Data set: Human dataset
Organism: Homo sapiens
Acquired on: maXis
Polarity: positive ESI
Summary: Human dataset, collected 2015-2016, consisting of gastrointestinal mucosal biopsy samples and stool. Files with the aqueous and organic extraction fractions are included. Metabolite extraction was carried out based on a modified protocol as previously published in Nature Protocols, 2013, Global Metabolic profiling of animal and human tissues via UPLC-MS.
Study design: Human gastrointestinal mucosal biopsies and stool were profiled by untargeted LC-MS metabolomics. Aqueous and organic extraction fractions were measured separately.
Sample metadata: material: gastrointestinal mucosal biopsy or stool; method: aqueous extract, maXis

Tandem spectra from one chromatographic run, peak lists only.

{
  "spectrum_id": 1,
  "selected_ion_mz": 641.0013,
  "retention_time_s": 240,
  "mzs": [102.0609,110.0710,116.0721,117.0658,120.0804,129.1021,136.0757,141.1002,147.0745,148.0838,166.0840,167.0888,173.1265,183.1502,187.1446,201.1228,209.0943,211.1458,222.0995,226.1180,227.0981,231.0392,235.1182,317.9993,320.1225,324.1754,364.1571,418.2402,489.3248,505.2285,539.2472,545.3017,562.0088,582.0070,602.0261,603.0286],
  "intensities": [18,24,14,17,40,57,100,19,14,14,24,17,24,16,26,14,30,15,14,14,22,14,24,14,16,14,17,15,14,14,14,16,14,19,68,18]
}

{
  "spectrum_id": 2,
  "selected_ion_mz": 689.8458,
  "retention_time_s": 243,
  "mzs": [103.0547,110.0671,120.0804,129.1029,130.1055,136.0740,137.0804,166.0849,173.1323,181.1009,183.1451,195.1127,202.0805,211.1426,221.0936,226.1210,302.2451,312.1544,328.1243,337.1459,374.2871,382.1439,432.2017,455.9815,477.9904,535.3290,540.0027,540.0695,547.2858,565.3004,569.2791,582.0071,602.0178,602.0953,622.0247,650.0349],
  "intensities": [24,24,52,47,22,93,19,39,19,25,25,20,19,25,19,23,19,22,23,24,19,18,18,21,21,34,100,19,28,22,21,48,72,19,19,20]
}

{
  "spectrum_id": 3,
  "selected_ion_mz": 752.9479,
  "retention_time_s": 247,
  "mzs": [127.0841,129.1032,136.0734,155.0818,159.0749,169.0985,169.1333,173.1281,192.1013,197.1259,201.1211,227.1015,230.1508,250.1175,268.1321,287.1204,312.1569,318.1434,323.1714,378.2023,378.7007,393.2103,394.2058,419.1898,427.1596,428.7177,474.2673,475.2687,492.2790,547.2866,601.3210,628.3397,646.3563,688.3959,709.9276,729.9281],
  "intensities": [24,100,26,30,24,36,37,33,44,32,49,33,45,33,34,31,39,24,24,41,36,48,35,33,24,39,35,26,67,25,31,23,31,36,31,28]
}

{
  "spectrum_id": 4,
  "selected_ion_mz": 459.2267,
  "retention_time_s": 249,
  "mzs": [110.0716,111.0753,120.0800,121.0830,129.1008,130.0853,136.0756,137.0795,138.0655,145.0579,147.1109,162.1012,166.0597,166.0855,174.0892,179.0940,182.1282,195.0904,201.1257,207.1201,208.1257,213.1225,225.0969,235.1167,237.1213,238.1232,257.1375,264.1036,283.1470,285.1340,355.1399,364.1752,382.1428,382.1865,400.1539,403.6924],
  "intensities": [57,18,53,10,12,14,100,19,9,9,21,14,20,18,9,11,11,12,12,9,13,11,23,39,51,17,17,10,11,26,9,9,16,12,9,9]
}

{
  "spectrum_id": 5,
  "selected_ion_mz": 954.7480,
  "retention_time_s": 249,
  "mzs": [104.0524,106.0470,169.0945,175.1190,177.0309,185.0930,231.0442,235.0188,252.1308,256.1267,270.1484,274.1839,305.0959,308.0862,339.1627,357.1692,374.2063,391.0740,402.2416,409.0916,434.1096,462.1144,463.1112,464.1077,468.0986,485.2303,536.1616,537.1450,538.1523,565.1570,588.3062,668.1790,766.1998,768.8882,769.3840,883.4443],
  "intensities": [91,38,36,52,34,38,41,59,33,69,33,41,55,51,40,39,41,38,56,37,35,33,33,36,46,79,47,48,34,52,49,49,62,100,75,34]
}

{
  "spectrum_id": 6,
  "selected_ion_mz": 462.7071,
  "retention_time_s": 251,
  "mzs": [91.0543,110.0715,119.0468,120.0804,121.0836,136.0753,137.0781,138.0637,139.0465,149.0592,152.1068,164.0804,166.0854,167.0886,174.0891,181.1075,217.0819,221.1056,235.0813,237.0947,237.1242,246.0766,253.0927,254.0928,304.1082,336.1325,346.1075,354.1400,355.1898,358.1534,364.1221,365.1237,366.1333,382.1340,383.1366,419.1947],
  "intensities": [12,65,12,61,8,100,10,4,4,4,4,5,18,4,7,24,6,4,8,5,4,4,61,7,4,6,6,10,4,4,47,7,4,25,8,4]
}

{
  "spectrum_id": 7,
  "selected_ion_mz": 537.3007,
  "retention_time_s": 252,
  "mzs": [120.0812,129.0646,129.1023,143.1178,152.0546,155.0793,186.1260,187.0695,197.1057,199.1059,226.1175,227.1033,240.0998,242.1809,255.1503,258.0983,271.2000,298.1002,304.1643,305.1701,309.1541,310.1833,316.1169,339.2009,354.2178,389.2516,396.2587,400.2169,413.1684,416.2648,426.2653,452.2072,453.2079,482.2729,489.7823,529.3472],
  "intensities": [27,13,100,15,15,32,12,23,15,37,14,26,21,21,12,17,13,14,22,12,14,16,13,23,13,16,14,13,15,13,12,14,15,16,18,20]
}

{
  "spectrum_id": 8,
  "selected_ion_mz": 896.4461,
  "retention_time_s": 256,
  "mzs": [97.0612,129.1028,136.0749,195.1097,197.1281,226.1179,242.1535,257.1224,332.1500,340.1833,357.2109,362.1392,380.1500,420.2176,421.2197,442.2014,454.2636,455.2687,489.2767,489.9936,509.2015,534.2965,551.3182,551.4136,552.3209,588.3190,598.3046,603.2742,606.3286,622.0350,657.1187,674.8311,707.9023,710.3743,735.3699,778.9124],
  "intensities": [7,14,16,11,6,16,6,7,9,13,18,9,8,9,8,6,44,14,7,6,6,8,100,6,31,8,8,6,7,7,7,7,7,6,7,6]
}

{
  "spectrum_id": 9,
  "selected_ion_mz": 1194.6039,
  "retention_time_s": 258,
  "mzs": [126.0513,136.0765,156.0748,251.1008,258.1482,295.2229,335.1394,352.1505,355.1544,356.1394,357.1478,368.1862,380.1421,456.7129,457.2150,458.2637,479.2300,510.1823,539.7000,549.2596,557.2894,613.2731,735.3902,862.4078,884.0251,910.4586,910.9520,911.4451,912.4205,914.4410,916.5225,920.9810,958.5582,1067.0438,1148.5142,1171.4438],
  "intensities": [34,31,43,25,23,22,30,25,30,67,23,31,23,76,35,22,25,24,22,25,29,28,24,27,22,27,39,25,100,39,22,29,25,26,23,25]
}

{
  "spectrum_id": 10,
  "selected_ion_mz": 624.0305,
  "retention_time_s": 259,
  "mzs": [289.9424,331.9524,351.9597,393.9694,413.9760,415.9704,455.9862,475.9931,477.9878,540.0044,541.0052,558.0158,622.0289,624.0318],
  "intensities": [1,2,1,3,2,2,3,3,5,11,1,4,100,2]
}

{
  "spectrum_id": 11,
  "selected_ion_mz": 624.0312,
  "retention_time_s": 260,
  "mzs": [331.9521,351.9598,393.9692,413.9760,415.9703,455.9851,475.9913,477.9876,540.0051,541.0055,558.0133,622.0287,624.0300],
  "intensities": [2,1,3,3,2,3,3,5,12,2,4,100,2]
}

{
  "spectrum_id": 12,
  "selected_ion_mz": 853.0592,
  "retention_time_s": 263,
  "mzs": [104.0537,146.0615,167.0794,169.0975,175.1182,185.0914,230.1134,235.0560,238.1178,256.1281,258.0894,292.0763,305.0970,313.1498,339.1661,357.1768,363.1129,374.1189,374.2016,402.2420,403.2418,408.1064,409.1060,431.1406,465.1280,466.1298,467.2234,485.2304,517.2635,536.1624,537.1658,588.3065,674.6768,768.8903,769.3864,824.4172],
  "intensities": [32,13,11,11,13,25,13,17,23,24,29,62,70,14,31,21,18,16,13,29,12,47,12,55,100,18,16,24,14,23,16,18,12,17,15,19]
}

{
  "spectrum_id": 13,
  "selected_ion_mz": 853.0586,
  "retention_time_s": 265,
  "mzs": [104.0532,110.0735,120.0809,167.0808,174.0567,175.1206,185.0914,207.0610,208.1081,226.1192,233.0779,235.0571,238.1175,256.1273,258.0909,292.0764,305.0956,335.1209,339.1657,357.1720,363.1165,374.1186,374.2049,402.2436,408.1044,410.1036,431.1398,465.1268,466.1307,468.1250,485.2339,536.1638,674.3368,674.7006,675.0066,769.3951],
  "intensities": [37,30,18,29,17,16,37,19,16,16,26,17,26,22,29,69,67,16,22,24,20,17,29,19,40,16,50,100,26,18,22,24,21,15,17,25]
}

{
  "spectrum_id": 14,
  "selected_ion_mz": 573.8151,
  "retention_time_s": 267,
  "mzs": [120.0836,129.1024,132.1024,136.0719,144.0658,173.1281,217.1341,218.1347,219.1320,245.1240,255.0943,262.1602,279.1583,293.1608,299.1685,311.1784,320.1771,334.1770,341.1826,373.7067,406.7282,428.2771,437.7674,446.2327,496.2936,517.2708,517.7731,518.2719,540.2814,543.2817,544.2813,568.2841,569.2856,570.2830,572.0323,573.8163],
  "intensities": [17,25,22,18,30,14,33,18,20,19,18,15,16,15,24,17,18,18,15,16,15,15,18,18,28,63,40,17,19,15,15,44,14,18,26,100]
}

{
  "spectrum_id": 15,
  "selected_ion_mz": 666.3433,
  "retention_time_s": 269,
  "mzs": [117.0680,127.0851,129.0993,156.0788,159.0799,190.0757,198.0964,212.1020,226.0870,250.1211,258.0824,278.1544,288.2022,307.1269,308.1624,312.1461,318.1839,329.1711,331.1450,341.1816,382.1539,431.1834,445.2599,456.7289,474.4981,508.7197,519.9853,529.2776,540.0043,548.9892,558.0104,564.8015,602.0231,619.5081,622.0274,623.0285],
  "intensities": [5,5,17,6,7,5,8,6,5,5,5,7,5,9,5,5,6,5,6,6,5,5,5,6,5,5,6,6,10,6,12,5,8,6,100,15]
}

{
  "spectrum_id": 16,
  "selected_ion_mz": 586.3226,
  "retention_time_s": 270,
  "mzs": [120.0807,121.0815,129.1019,130.1038,141.0650,147.1132,155.0835,173.1281,183.1022,186.1302,187.0767,195.1149,199.1078,226.1184,227.1022,233.1640,242.1848,258.1591,261.1646,303.7018,311.2079,332.2116,338.1484,368.2092,371.2401,372.2212,413.1598,417.2545,430.1845,451.2939,498.2792,536.3207,548.3641,558.0114,559.0154,566.3560],
  "intensities": [100,17,65,23,19,16,37,15,20,18,18,21,35,49,61,52,25,22,16,29,15,17,18,16,17,15,40,18,37,17,20,29,28,31,18,18]
}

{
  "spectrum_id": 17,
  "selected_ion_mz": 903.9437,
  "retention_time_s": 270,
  "mzs": [120.0788,126.0544,136.0734,137.0786,146.0879,159.0924,167.1182,197.1282,226.1218,227.1080,268.7344,344.1400,357.2111,358.2161,380.1495,420.2234,427.3534,454.2629,455.2694,473.7321,478.2237,480.7058,523.2009,535.3038,551.3152,552.3182,553.3386,588.3142,603.0547,606.3223,622.0222,630.9047,643.0199,645.8709,652.3676,782.4450],
  "intensities": [17,13,31,11,10,14,16,12,12,15,13,13,32,18,30,18,11,44,19,12,12,13,16,16,100,59,12,18,12,13,11,13,11,11,15,11]
}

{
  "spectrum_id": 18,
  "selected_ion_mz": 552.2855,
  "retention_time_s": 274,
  "mzs": [107.9944,110.0716,112.0874,120.0804,129.1034,136.0747,141.0956,152.0564,156.0727,166.0576,167.0765,183.1090,183.1523,187.0677,190.0538,195.1167,204.1329,208.1262,210.1641,215.1414,217.1333,220.1139,223.1568,225.0898,226.1169,233.1618,244.0834,269.1607,272.1601,322.2245,331.2101,348.7313,369.6906,381.2038,480.7580,541.3499],
  "intensities": [18,70,18,100,44,24,17,19,20,35,22,18,24,24,19,17,17,20,17,23,31,18,20,18,31,33,18,29,17,18,20,19,21,23,18,21]
}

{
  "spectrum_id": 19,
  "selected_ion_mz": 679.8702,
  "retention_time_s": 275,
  "mzs": [110.0723,120.0646,127.0860,129.1007,136.0754,155.0826,165.1040,169.0952,169.1298,187.1058,197.1288,199.1082,200.1059,211.1414,215.1024,216.1474,226.1187,227.1039,242.1848,243.1886,272.1175,283.1314,304.1675,318.1412,339.2004,341.2441,374.1659,382.1879,389.2501,422.1302,437.2007,438.2080,445.2096,467.3001,622.0311,624.3042],
  "intensities": [23,23,27,100,78,30,18,19,18,20,30,30,21,25,22,18,22,37,53,19,26,21,33,19,40,18,20,18,36,21,25,24,19,25,35,18]
}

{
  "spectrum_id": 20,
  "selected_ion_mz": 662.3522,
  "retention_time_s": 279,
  "mzs": [74.9185,129.1026,133.0650,136.0785,142.1008,152.0382,155.0805,158.1423,169.0589,173.1113,185.0946,199.1050,213.0848,213.1226,226.1174,278.1709,284.1301,317.9108,323.1758,331.2932,341.1392,350.2035,381.1739,431.1556,433.1667,501.7649,508.7690,509.1322,516.2885,517.2434,517.9972,547.2438,582.0219,602.0221,611.0029,622.0280],
  "intensities": [14,100,14,23,15,15,26,15,19,14,14,25,27,18,21,16,15,15,14,14,18,15,19,14,14,17,14,17,17,19,15,17,18,45,16,23]
}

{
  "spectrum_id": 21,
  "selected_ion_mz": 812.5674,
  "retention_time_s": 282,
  "mzs": [101.0688,120.0794,129.1020,136.0760,155.0799,172.1066,183.1471,199.1069,200.1073,204.0947,210.1590,224.1061,226.1182,227.1028,228.1710,230.1472,240.1329,242.1823,311.2071,318.1419,324.1546,327.1987,339.2044,355.1565,355.2000,391.1906,430.1936,436.7267,469.3109,498.2773,498.7737,547.2889,548.2865,566.3639,586.3021,658.3180],
  "intensities": [8,10,100,10,18,7,11,41,7,11,8,8,16,51,7,7,8,8,13,8,8,9,7,11,8,7,14,7,9,11,7,8,10,9,8,7]
}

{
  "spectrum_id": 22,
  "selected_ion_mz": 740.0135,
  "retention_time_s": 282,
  "mzs": [120.0829,129.0623,129.1024,130.1042,136.0759,155.0809,169.0942,169.1394,183.1474,187.0703,197.1289,198.1200,199.1078,200.1088,204.0985,213.0871,224.1004,226.1155,227.1050,228.1059,228.1686,230.1491,243.1558,258.1074,311.2050,329.2241,355.1599,413.1646,430.1891,431.1543,441.3231,517.2393,545.2361,547.2956,548.3533,663.2483],
  "intensities": [18,12,100,12,33,20,13,12,31,18,14,16,29,28,13,13,14,12,40,16,13,14,13,14,13,14,15,21,14,12,13,12,12,17,12,14]
}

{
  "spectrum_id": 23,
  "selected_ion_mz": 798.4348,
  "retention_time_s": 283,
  "mzs": [105.0668,120.0792,126.0564,129.1027,130.1040,136.0753,155.0830,169.1338,183.1462,187.0705,197.1273,199.1055,200.1088,210.1613,211.1412,227.1025,228.1679,242.1147,258.1185,288.1415,298.0953,311.2054,327.2074,339.2034,341.1610,413.1640,430.1897,460.1891,467.3030,498.2813,565.2922,566.3608,569.3123,757.9163,786.4111,792.4637],
  "intensities": [25,24,29,100,30,27,26,21,39,23,23,72,24,22,24,91,25,30,22,19,21,21,36,20,23,27,39,20,31,29,23,34,21,19,19,21]
}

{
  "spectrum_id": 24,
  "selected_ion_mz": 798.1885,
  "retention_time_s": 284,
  "mzs": [120.0809,129.1018,169.0940,181.0953,183.1506,185.0930,186.0867,186.1275,187.0681,199.1057,204.0993,210.1571,213.0890,217.0806,227.1012,241.1333,244.1594,291.6783,309.1542,311.2054,312.1545,324.1610,328.2013,339.2007,341.1192,355.1556,355.1986,401.1836,430.1898,486.2325,564.3444,565.3514,566.3683,582.3610,646.2971,792.4572],
  "intensities": [18,100,11,15,15,12,13,11,21,58,11,12,15,10,29,13,14,11,11,14,10,10,14,21,12,12,17,14,16,11,11,14,18,19,11,11]
}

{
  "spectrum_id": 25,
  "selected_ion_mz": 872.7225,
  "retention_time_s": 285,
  "mzs": [120.0826,129.1014,136.0778,159.0761,169.0959,169.1324,181.1301,183.1482,198.1296,199.1049,199.1398,210.1564,212.1409,213.0881,226.1176,227.1010,230.1468,233.1606,265.1101,290.1436,311.2053,386.2331,484.2491,546.2307,565.2928,566.2999,589.3630,607.2795,630.3392,644.3309,658.3048,719.9000,761.4055,762.4254,794.4393,798.3845],
  "intensities": [32,100,27,21,22,29,29,36,25,27,23,25,24,35,38,72,36,24,28,33,26,23,26,27,44,29,21,21,21,22,21,23,34,21,29,27]
}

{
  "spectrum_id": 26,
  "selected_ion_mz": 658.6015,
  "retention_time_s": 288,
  "mzs": [110.0682,120.0812,129.1024,130.1090,136.0751,155.0792,156.0795,183.1464,185.0906,197.1270,199.1085,201.1279,209.0890,209.1389,212.1419,214.1181,215.1478,226.1166,227.1021,230.1468,240.1399,242.1119,242.1856,254.1505,261.1570,294.1811,311.2043,337.1821,356.1984,419.1909,448.1807,467.2582,526.2408,564.3425,628.3472,646.3563],
  "intensities": [18,32,100,21,34,30,22,17,19,18,62,16,21,16,16,18,17,19,63,29,17,17,19,16,17,31,23,25,16,21,16,16,17,22,21,18]
}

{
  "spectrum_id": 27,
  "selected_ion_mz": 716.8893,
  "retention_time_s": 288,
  "mzs": [120.0627,120.0805,129.1023,136.0754,137.0814,155.0808,169.1317,199.1065,209.0875,226.1165,227.1009,230.1501,231.1465,233.1645,242.1868,244.0998,261.1590,276.1744,311.2050,318.1436,322.1382,324.1505,325.2250,339.1946,355.1587,389.2545,390.2608,412.1773,418.2493,437.2028,454.2532,468.2983,534.8023,536.3171,565.2995,566.3730],
  "intensities": [13,37,100,74,16,35,53,27,16,45,38,17,14,77,16,17,25,17,25,28,14,14,14,17,19,26,16,20,19,20,15,15,16,32,14,14]
}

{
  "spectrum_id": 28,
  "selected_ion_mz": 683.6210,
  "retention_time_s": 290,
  "mzs": [110.0720,120.0789,127.0861,129.1019,136.0765,155.0852,157.1341,169.1351,183.1135,183.1518,185.0932,199.1054,200.1069,201.0856,244.1288,290.1467,297.1626,304.1629,309.1797,318.1508,339.1921,341.1394,389.2548,394.2671,408.4673,545.2673,562.2456,565.2968,568.8477,571.2443,599.2678,603.5819,622.0266,623.0354,632.3533,669.2659],
  "intensities": [15,14,18,100,38,32,14,14,13,22,18,30,18,14,12,14,13,15,17,12,19,19,13,16,13,12,13,13,13,12,14,12,13,16,13,13]
}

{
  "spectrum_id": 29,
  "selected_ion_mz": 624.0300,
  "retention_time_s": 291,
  "mzs": [331.9534,351.9594,393.9690,413.9751,415.9723,455.9862,475.9921,477.9879,540.0048,541.0060,558.0151,622.0286,624.0306],
  "intensities": [2,1,3,2,2,3,2,5,12,1,4,100,2]
}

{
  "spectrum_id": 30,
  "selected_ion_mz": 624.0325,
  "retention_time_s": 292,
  "mzs": [331.9525,351.9588,393.9691,413.9737,415.9719,455.9853,475.9917,477.9877,540.0040,541.0063,558.0142,622.0289,624.0314],
  "intensities": [2,2,3,2,2,2,3,5,13,1,4,100,2]
}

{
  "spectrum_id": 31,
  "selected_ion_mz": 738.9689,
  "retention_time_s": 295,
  "mzs": [104.0546,120.0811,124.0381,127.0895,129.1022,130.1077,136.0772,155.0792,163.1304,169.0981,169.1329,174.0567,183.1473,199.1046,201.0834,201.1195,209.0977,215.1335,226.1179,243.1217,244.1329,290.1499,318.1421,324.1530,326.1792,329.2198,351.1989,388.1573,436.2415,437.2125,456.2215,547.2859,564.3397,565.2936,575.3849,646.3652],
  "intensities": [19,23,13,21,100,28,72,35,14,15,14,15,20,25,14,17,16,26,15,27,15,16,14,15,13,13,15,14,14,19,14,23,14,21,13,18]
}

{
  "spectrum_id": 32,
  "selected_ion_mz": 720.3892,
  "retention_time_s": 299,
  "mzs": [120.0789,124.0757,129.1016,136.0757,137.0777,152.1093,155.0801,167.0834,197.1258,199.1084,201.0849,214.0783,215.1391,226.1188,227.1024,233.1648,235.1101,240.1308,248.1620,256.1616,263.1396,280.1737,283.1302,295.1683,318.1444,340.1673,351.2060,383.1726,419.1882,434.2059,437.1913,479.2486,481.2680,566.3625,664.8970,691.2836],
  "intensities": [21,23,100,39,25,25,28,17,20,51,15,15,18,37,50,28,18,18,19,20,20,15,18,16,16,21,16,17,17,16,16,17,15,16,20,16]
}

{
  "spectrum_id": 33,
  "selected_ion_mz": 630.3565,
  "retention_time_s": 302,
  "mzs": [91.0627,110.0690,115.0885,120.0810,129.1018,167.0868,173.1281,183.1545,194.0674,199.1090,201.1180,215.1316,217.1383,218.1304,227.0995,235.1118,245.1236,245.1881,293.1575,314.1418,320.1796,328.6983,334.1776,350.2215,445.2348,446.2523,451.2536,464.7888,473.2710,525.2976,527.2930,551.3127,565.3193,568.2767,613.3589,630.3604],
  "intensities": [13,24,19,13,26,21,27,17,13,14,23,13,14,16,14,18,15,12,15,13,23,18,13,13,17,12,19,17,12,13,15,13,15,18,13,100]
}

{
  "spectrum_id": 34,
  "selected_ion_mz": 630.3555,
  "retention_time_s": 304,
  "mzs": [115.0657,120.0801,129.1009,132.1005,144.0700,145.0973,166.0605,181.1065,201.1246,202.1214,226.1531,241.1297,293.1534,304.1696,312.6801,320.1819,320.6813,328.6941,332.1605,337.2261,350.9285,382.7098,394.2236,429.2345,491.2617,494.2660,494.3026,499.7586,518.2823,564.8069,568.2802,573.8107,574.3100,611.3799,621.3552,630.3573],
  "intensities": [12,18,40,12,20,16,14,13,13,17,25,12,20,13,12,26,17,12,14,12,11,18,11,11,15,20,16,18,15,21,18,21,22,19,16,100]
}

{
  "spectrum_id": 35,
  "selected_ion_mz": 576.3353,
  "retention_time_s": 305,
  "mzs": [110.0703,120.0817,129.1013,136.0617,171.1086,172.0616,173.1280,181.1023,183.1068,202.1214,211.1428,217.1333,220.0810,223.1584,235.1107,245.1264,302.1794,314.1485,330.1891,332.1587,332.2032,333.1691,354.8379,363.6803,365.1754,370.0115,395.0251,396.1044,399.2408,417.2457,436.1837,445.2476,466.7920,529.2272,564.3621,573.0414],
  "intensities": [23,33,38,21,14,16,43,13,13,17,16,100,13,25,27,83,13,51,16,62,16,18,15,16,17,16,14,15,19,25,13,14,16,14,16,13]
}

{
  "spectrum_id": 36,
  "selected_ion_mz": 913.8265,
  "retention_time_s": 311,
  "mzs": [120.0816,129.0642,129.1022,136.0739,141.1090,155.0792,159.1113,166.0826,167.0812,169.0614,169.0941,169.1364,171.1139,197.1275,198.1269,199.1077,201.1235,215.1370,217.1358,227.1004,235.1089,240.1019,244.0920,245.1371,274.1172,305.0969,310.1431,317.2133,329.1871,353.1745,355.1555,362.2021,408.1029,426.1575,465.1265,539.2511],
  "intensities": [31,33,100,35,30,27,27,26,67,37,54,32,27,34,30,38,45,31,41,52,26,36,27,36,27,26,28,29,26,28,34,36,35,26,30,27]
}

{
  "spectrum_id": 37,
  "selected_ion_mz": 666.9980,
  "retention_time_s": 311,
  "mzs": [120.0801,136.0789,143.1193,151.0864,155.0809,172.1107,183.1456,211.1040,213.0889,227.0998,235.1119,243.1806,257.1254,295.3085,312.1955,341.2185,383.1689,393.9577,400.1820,415.9740,418.1173,432.1500,433.9825,451.2137,459.7502,471.2349,535.8284,540.0059,569.9057,573.3381,622.0258,623.0301,624.0560,640.3062,642.7933,650.3364],
  "intensities": [9,6,4,4,8,4,6,5,4,4,4,4,4,4,4,4,4,4,4,6,4,4,4,4,4,4,5,13,4,4,100,15,4,4,4,4]
}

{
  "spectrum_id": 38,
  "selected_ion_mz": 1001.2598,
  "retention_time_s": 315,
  "mzs": [104.0543,120.0823,129.1037,136.0775,155.0838,159.0780,166.0882,169.0985,169.1349,172.1169,200.1410,212.1045,215.1419,217.1390,218.1415,219.1351,223.1097,226.1207,227.1048,230.1171,233.1339,244.1314,245.1338,261.1283,270.1477,297.1945,324.1583,325.1908,329.1851,340.1895,412.2213,541.2678,612.3049,618.3214,618.8229,740.4005],
  "intensities": [6,6,34,16,7,5,9,8,9,32,8,13,6,100,10,6,7,6,8,12,23,6,23,5,6,13,7,10,5,5,6,5,11,8,6,8]
}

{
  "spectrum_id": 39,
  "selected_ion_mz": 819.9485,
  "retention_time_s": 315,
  "mzs": [102.0536,110.0731,120.0793,129.1030,136.0759,157.1003,159.0891,166.0871,167.1157,169.0954,172.1168,186.1230,197.1319,201.1293,202.1190,209.1401,217.1378,220.1056,226.1193,226.1645,227.1134,231.1225,237.1341,238.1254,243.1386,252.1533,270.1146,270.1459,283.1402,309.2103,340.1909,342.2131,387.2053,399.2279,468.2489,573.2914],
  "intensities": [23,34,44,100,47,24,21,37,23,22,35,26,32,22,28,28,44,21,33,28,23,21,32,22,24,21,25,24,26,21,21,21,21,24,27,23]
}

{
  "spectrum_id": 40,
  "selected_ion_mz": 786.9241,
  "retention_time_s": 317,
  "mzs": [101.0728,120.0831,129.1047,136.0781,155.0840,159.0786,166.0886,169.1001,172.1176,183.1149,193.1004,199.1100,200.1419,212.1060,215.1424,217.1403,218.1423,223.1105,226.1216,227.1064,228.1370,230.1169,243.1388,244.1337,245.1351,270.1480,283.1436,297.1965,325.1911,343.2040,468.2521,612.3069,618.3258,618.8261,641.2614,740.4036],
  "intensities": [9,32,83,62,17,8,33,12,49,9,9,11,13,27,16,100,13,20,19,19,10,17,10,13,18,13,9,17,15,8,8,8,13,9,13,8]
}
